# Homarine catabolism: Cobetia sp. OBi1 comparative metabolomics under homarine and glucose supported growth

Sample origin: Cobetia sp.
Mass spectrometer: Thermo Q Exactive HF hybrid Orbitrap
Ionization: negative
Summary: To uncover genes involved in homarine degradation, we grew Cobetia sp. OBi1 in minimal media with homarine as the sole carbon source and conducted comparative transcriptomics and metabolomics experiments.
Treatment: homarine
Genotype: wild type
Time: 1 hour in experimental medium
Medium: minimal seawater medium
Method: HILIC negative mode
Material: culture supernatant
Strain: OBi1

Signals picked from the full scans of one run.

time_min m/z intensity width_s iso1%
16.20 165.078 7.4e4 15 -
16.20 173.046 7.3e4 11 -
16.20 152.035 7.3e4 37 -
16.20 164.046 7.0e4 17 -
16.23 66.009 3.0e5 12 -
16.23 157.051 1.8e5 7 -
16.23 108.056 7.2e4 9 -
16.23 193.073 6.3e4 7 -
16.23 135.035 5.6e4 11 -
16.25 122.035 3.2e5 6 -
16.25 82.040 3.0e5 7 -
16.25 163.062 3.0e5 10 -
16.25 131.036 2.9e5 15 -
16.25 82.029 2.8e5 7 -
16.25 95.024 2.5e5 7 -
16.25 107.024 2.4e5 8 -
16.25 97.040 2.3e5 7 -
16.25 150.067 2.2e5 21 -
16.25 110.035 2.2e5 12 -
16.25 108.019 2.0e5 12 -
16.25 138.067 1.8e5 11 -
16.25 124.051 1.8e5 7 -
16.25 162.067 1.7e5 11 -
16.25 111.055 1.6e5 30 -
16.25 147.067 1.5e5 13 -
16.25 67.029 1.5e5 15 -
16.25 69.008 1.5e5 7 -
16.25 149.046 1.3e5 19 -
16.25 121.040 1.3e5 19 -
16.25 116.024 1.0e5 9 -
16.25 144.056 8.6e4 13 -
16.25 89.013 7.1e4 7 -
16.25 298.914 5.5e4 9 -
16.25 112.039 5.2e4 6 -
16.25 123.901 5.1e4 7 -
16.25 215.081 4.7e4 7 -
16.27 280.906 8.3e4 19 -
16.27 146.024 7.0e4 16 -
16.27 138.940 5.5e4 12 -
16.27 101.035 5.5e4 8 -
16.28 90.009 1.4e5 12 -
16.28 198.079 7.3e4 12 -
16.28 178.062 5.2e4 7 -
16.30 112.985 4.8e4 11 -
16.31 134.035 2.6e5 4 -
16.31 175.062 2.0e5 12 -
16.31 189.078 1.9e5 14 -
16.31 186.078 1.5e5 21 -
16.31 173.083 1.1e5 12 -
16.31 177.078 1.1e5 16 -
16.31 133.040 7.9e4 17 -
16.31 216.089 7.7e4 13 -
16.34 100.985 2.7e5 135 -
16.34 159.011 5.1e4 14 -
16.34 272.925 4.8e4 6 -
16.37 128.035 6.2e4 57 -
16.37 117.928 6.2e4 7 -
16.37 113.023 4.8e4 11 -
16.41 215.082 4.3e4 14 -
16.44 87.019 1.3e5 14 -
16.44 237.125 9.2e4 32 -
16.44 143.071 6.7e4 34 -
16.44 328.926 5.5e4 9 -
16.45 219.175 7.1e4 21 -
16.45 293.176 4.7e4 9 -
16.47 131.036 3.3e5 7 -
16.47 121.051 3.1e5 4 -
16.47 120.056 2.9e5 5 -
16.47 159.067 2.3e5 6 -
16.47 171.067 2.3e5 14 -
16.47 133.051 1.9e5 5 -
16.47 93.008 1.5e5 10 -
16.47 111.019 1.2e5 42 -
16.47 94.029 9.7e4 55 -
16.47 133.059 6.6e4 5 -
16.47 101.035 5.1e4 7 -
16.50 227.132 8.5e4 12 -
16.51 61.036 8.0e4 7 -
16.51 144.975 7.6e4 17 -
16.51 228.051 4.7e4 19 -
16.53 82.029 2.6e5 8 -
16.53 110.035 2.2e5 8 -
16.53 110.043 5.9e4 25 -
16.56 108.019 1.9e5 9 -
16.56 66.009 1.8e5 12 -
16.56 90.009 1.7e5 4 -
16.56 190.073 9.3e4 17 -
16.56 127.050 8.1e4 14 -
16.56 173.046 6.8e4 7 -
16.56 114.935 5.1e4 19 -
16.56 166.062 5.0e4 5 -
16.59 93.017 5.8e4 9 -
16.59 116.025 5.6e4 14 -
16.59 136.942 5.5e4 7 -
16.59 157.086 4.6e4 7 -
16.61 173.083 5.2e4 13 -
16.62 212.017 7.0e4 7 -
16.64 198.079 5.7e4 7 -
16.64 277.072 4.0e4 11 -
16.65 259.074 6.7e4 7 -
16.65 272.925 6.2e4 21 -
16.65 117.928 5.3e4 7 -
16.67 227.129 8.5e4 21 -
16.67 237.125 6.5e4 17 -
16.69 172.970 7.3e4 22 -
16.70 71.013 5.7e4 8 -
16.73 159.067 2.2e5 8 -
16.73 172.062 8.3e4 16 -
16.73 134.072 7.5e4 22 -
16.73 184.063 6.5e4 11 -
16.73 61.036 5.5e4 7 -
16.78 68.013 3.7e5 7 -
16.78 67.029 9.7e4 17 -
16.78 112.039 5.8e4 28 -
16.78 150.030 5.7e4 10 -
16.79 145.051 3.6e5 7 -
16.79 148.051 3.1e5 7 -
16.79 186.078 1.4e5 17 -
16.79 293.177 6.5e4 28 -
16.81 240.946 4.9e4 7 -
16.81 192.972 4.2e4 12 -
16.83 215.082 4.7e4 13 -
16.84 72.992 5.4e4 7 -
16.86 259.074 5.8e4 7 -
16.86 100.003 5.7e4 12 -
16.86 219.175 5.2e4 15 -
16.87 99.008 6.2e4 8 -
16.89 61.001 1.7e5 9 -
16.89 127.050 6.3e4 12 -
16.90 222.915 6.5e4 20 -
16.90 170.028 5.2e4 9 -
16.92 132.984 3.0e5 80 -
16.92 210.060 2.6e5 34 -
16.92 93.017 4.7e4 10 -
16.93 212.018 1.0e5 14 -
16.93 212.238 6.9e4 4 -
16.95 66.009 1.3e5 7 -
16.95 135.035 8.7e4 25 -
16.95 65.997 6.7e4 8 -
16.95 143.071 6.4e4 31 -
16.95 125.035 6.3e4 6 -
16.95 124.021 5.3e4 6 -
16.97 109.941 2.1e5 84 -
16.97 238.095 9.2e4 59 -
16.97 146.024 7.0e4 43 -
16.97 122.967 6.1e4 15 -
16.98 235.122 8.5e4 11 -
16.98 337.908 4.9e4 10 -
16.98 88.039 4.6e4 13 -
17.00 61.001 3.5e5 76 -
17.00 140.965 2.7e5 288 -
17.00 158.016 1.1e5 54 -
17.03 272.925 8.1e4 13 -
17.03 144.975 6.3e4 22 -
17.04 141.000 2.7e5 55 -
17.06 99.008 7.2e4 12 -
17.09 174.974 6.6e4 7 -
17.09 249.970 5.1e4 7 -
17.09 117.091 4.6e4 14 -
17.11 172.062 1.1e5 7 -
17.11 61.017 9.1e4 11 -
17.11 107.037 6.3e4 8 -
17.11 198.023 6.2e4 9 -
17.11 67.029 6.2e4 7 -
17.12 71.013 6.0e4 17 -
17.12 134.960 5.3e4 13 -
17.14 111.019 8.2e4 6 -
17.14 166.062 4.6e4 7 -
17.15 173.977 5.8e4 7 -
17.17 61.009 1.2e5 27 -
17.17 61.036 8.5e4 37 -
17.17 200.912 4.5e4 10 -
17.18 235.122 6.9e4 14 -
17.18 123.930 4.2e4 10 -
17.20 187.062 1.2e5 28 -
17.20 119.024 1.0e5 13 -
17.20 144.056 7.7e4 14 -
17.20 227.202 5.3e4 15 -
17.20 114.935 4.6e4 9 -
17.24 160.051 9.8e4 11 -
17.24 185.010 8.3e4 29 -
17.26 68.013 3.5e5 6 -
17.26 65.013 3.3e5 7 -
17.26 163.062 3.0e5 5 -
17.26 131.036 2.8e5 7 -
17.26 82.029 2.6e5 6 -
17.26 110.035 2.2e5 4 -
17.26 111.055 1.7e5 6 -
17.26 125.035 1.3e5 13 -
17.26 108.019 1.3e5 15 -
17.26 177.078 1.2e5 5 -
17.26 190.073 1.0e5 10 -
17.26 146.035 8.6e4 14 -
17.26 198.079 7.8e4 10 -
17.26 185.083 5.7e4 8 -
17.26 215.082 5.6e4 10 -
17.26 205.996 5.4e4 7 -
17.28 136.051 3.1e5 5 -
17.28 157.051 1.8e5 16 -
17.28 90.009 1.7e5 17 -
17.28 96.056 4.9e4 5 -
17.28 141.937 4.1e4 6 -
17.29 202.073 9.0e4 7 -
17.31 117.091 4.3e4 7 -
17.32 170.028 5.9e4 11 -
17.35 61.027 1.0e5 58 -
17.35 272.925 7.7e4 25 -
17.35 152.035 6.5e4 10 -
17.37 338.896 5.8e4 10 -
17.38 99.008 5.5e4 8 -
17.38 127.014 5.1e4 7 -
17.38 228.051 3.7e4 8 -
17.40 61.002 2.2e5 7 -
17.40 250.948 6.0e4 8 -
17.40 124.000 4.0e4 12 -
17.42 102.055 7.9e4 34 -
17.42 237.125 6.1e4 5 -
17.42 173.977 5.2e4 7 -
17.43 131.036 3.7e5 4 -
17.43 134.035 3.5e5 5 -
17.43 130.040 2.7e5 7 -
17.43 157.051 2.6e5 9 -
17.43 159.067 2.5e5 11 -
17.43 118.040 2.5e5 9 -
17.43 107.024 2.1e5 7 -
17.43 175.062 1.9e5 11 -
17.43 133.051 1.8e5 6 -
17.43 162.067 1.8e5 10 -
17.43 186.078 1.7e5 9 -
17.43 147.067 1.7e5 9 -
17.43 90.009 1.6e5 6 -
17.43 133.040 1.3e5 6 -
17.43 65.997 1.3e5 13 -
17.43 119.024 1.1e5 11 -
17.43 160.051 1.1e5 8 -
17.43 144.056 1.0e5 12 -
17.43 173.083 1.0e5 9 -
17.43 116.025 9.7e4 14 -
17.43 201.078 9.5e4 8 -
17.43 187.062 9.5e4 19 -
17.43 222.915 9.2e4 25 -
17.43 150.030 8.1e4 9 -
17.43 115.014 7.0e4 7 -
17.43 159.030 5.6e4 7 -
17.45 92.024 3.6e5 12 -
17.45 136.051 3.5e5 12 -
17.45 148.051 3.2e5 11 -
17.45 120.056 3.1e5 5 -
17.45 163.062 3.0e5 12 -
17.45 82.029 2.8e5 12 -
17.45 122.035 2.4e5 11 -
17.45 150.067 2.2e5 10 -
17.45 66.009 2.2e5 10 -
17.45 110.035 1.9e5 13 -
17.45 111.055 1.8e5 9 -
17.45 157.011 1.4e5 24 -
17.45 108.019 1.2e5 12 -
17.45 146.072 9.0e4 12 -
17.45 172.062 8.0e4 9 -
17.45 96.056 7.2e4 27 -
17.45 100.003 7.2e4 33 -
17.45 135.035 7.1e4 10 -
17.45 135.056 6.4e4 21 -
17.45 84.019 6.3e4 9 -
17.46 96.008 8.4e4 30 -
17.46 219.175 6.2e4 30 -
17.46 98.035 5.7e4 7 -
17.46 112.039 5.7e4 13 -
17.46 249.970 4.9e4 11 -
17.48 112.985 7.6e4 38 -
17.48 117.928 5.8e4 6 -
17.48 103.039 5.6e4 12 -
17.48 293.176 4.8e4 8 -
17.49 146.035 1.1e5 10 -
17.49 76.003 5.8e4 7 -
17.52 111.019 1.0e5 14 -
17.52 69.008 9.3e4 9 -
17.52 110.043 7.2e4 11 -
17.52 139.051 6.2e4 7 -
17.52 94.004 5.0e4 9 -
17.54 214.934 7.9e4 46 -
17.54 174.974 5.0e4 7 -
17.56 61.036 1.0e5 12 -
17.56 159.011 8.3e4 61 -
17.56 142.962 7.5e4 6 -
17.56 102.019 5.6e4 7 -
17.57 61.017 9.9e4 8 -
17.57 224.039 6.0e4 9 -
17.57 124.022 3.8e4 14 -
17.59 227.202 8.9e4 8 -
17.59 338.897 6.0e4 7 -
17.60 280.906 9.7e4 42 -
17.60 212.018 8.2e4 15 -
17.60 115.003 5.7e4 20 -
17.60 117.091 5.0e4 23 -
17.65 205.491 6.3e4 15 -
17.65 259.074 5.5e4 8 -
17.66 250.948 6.3e4 11 -
17.66 154.959 6.3e4 6 -
17.66 114.935 5.7e4 40 -
17.68 157.011 1.5e5 19 -
17.68 146.035 8.6e4 32 -
17.68 164.046 7.9e4 9 -
17.68 134.072 7.0e4 15 -
17.68 139.051 6.9e4 7 -
17.68 165.040 5.5e4 10 -
17.70 237.125 7.2e4 8 -
17.70 219.175 6.6e4 24 -
17.70 89.013 6.6e4 11 -
17.70 165.078 6.3e4 10 -
17.71 112.039 7.3e4 10 -
17.71 144.975 6.7e4 35 -
17.71 235.122 6.5e4 17 -
17.71 322.919 4.9e4 12 -
17.73 61.017 1.1e5 14 -
17.73 154.947 9.1e4 42 -
17.73 133.040 6.8e4 9 -
17.73 166.062 6.3e4 6 -
17.73 127.050 5.4e4 7 -
17.73 135.031 4.6e4 8 -
17.74 138.067 1.3e5 15 -
17.74 162.960 7.9e4 61 -
17.76 121.051 3.4e5 7 -
17.76 122.035 3.0e5 6 -
17.76 157.051 2.4e5 7 -
17.76 81.045 2.3e5 18 -
17.76 66.009 2.0e5 8 -
17.76 121.040 1.9e5 14 -
17.76 93.008 1.8e5 8 -
17.76 90.009 1.7e5 8 -
17.76 61.027 1.2e5 26 -
17.76 173.046 1.2e5 8 -
17.76 198.079 1.1e5 23 -
17.76 160.051 1.1e5 21 -
17.76 65.997 1.1e5 9 -
17.76 144.056 1.0e5 9 -
17.76 216.089 8.3e4 9 -
17.76 164.082 6.4e4 5 -
17.76 133.059 5.5e4 10 -
17.76 192.972 5.3e4 15 -
17.76 123.019 4.7e4 7 -
17.76 171.102 4.4e4 7 -
17.82 406.903 6.4e4 7 -
17.82 242.979 5.7e4 5 -
17.84 293.176 5.9e4 10 -
17.85 89.013 8.5e4 7 -
17.85 272.925 7.3e4 29 -
17.85 113.023 7.2e4 12 -
17.85 159.030 5.0e4 6 -
17.87 185.010 7.3e4 25 -
17.88 116.025 9.3e4 18 -
17.90 82.960 5.6e4 15 -
17.91 107.024 2.7e5 4 -
17.91 172.062 9.8e4 24 -
17.91 201.078 6.6e4 17 -
17.91 198.023 4.6e4 7 -
17.96 108.056 6.4e4 16 -
17.98 174.974 6.5e4 9 -
18.01 200.912 9.0e4 28 -
18.01 152.035 7.2e4 36 -
18.02 202.073 1.1e5 11 -
18.02 102.055 8.9e4 20 -
18.02 100.003 6.8e4 8 -
18.04 61.036 9.5e4 72 -
18.04 238.095 7.8e4 20 -
18.04 224.039 6.0e4 16 -
18.04 192.972 4.4e4 10 -
18.05 159.011 6.2e4 38 -
18.05 71.013 5.0e4 6 -
18.07 158.016 9.4e4 20 -
18.07 242.929 6.9e4 12 -
18.07 157.086 6.4e4 7 -
18.08 159.067 1.8e5 19 -
18.08 138.937 7.3e4 20 -
18.08 124.000 4.9e4 12 -
18.08 78.972 4.1e4 7 -
18.10 127.014 7.7e4 7 -
18.10 152.983 7.3e4 53 -
18.10 235.122 7.0e4 8 -
18.10 219.175 6.3e4 7 -
18.10 63.961 5.1e4 8 -
18.10 115.003 4.4e4 10 -
18.13 154.959 7.1e4 19 -
18.15 110.035 2.3e5 7 -
18.15 129.091 1.5e5 102 -
18.15 152.046 7.3e4 20 -
18.15 173.083 6.7e4 33 -
18.15 134.072 5.7e4 4 -
18.16 101.023 2.3e5 136 -
18.16 237.125 6.8e4 21 -
18.16 101.035 6.5e4 14 -
18.18 136.941 1.4e5 23 -
18.18 112.985 8.7e4 55 -
18.19 141.937 1.7e5 47 -
18.19 61.027 9.6e4 34 -
18.19 162.955 6.5e4 7 -
18.19 96.984 5.3e4 7 -
18.21 123.934 4.4e4 7 -
18.25 122.035 3.0e5 5 -
18.25 136.948 2.9e5 86 -
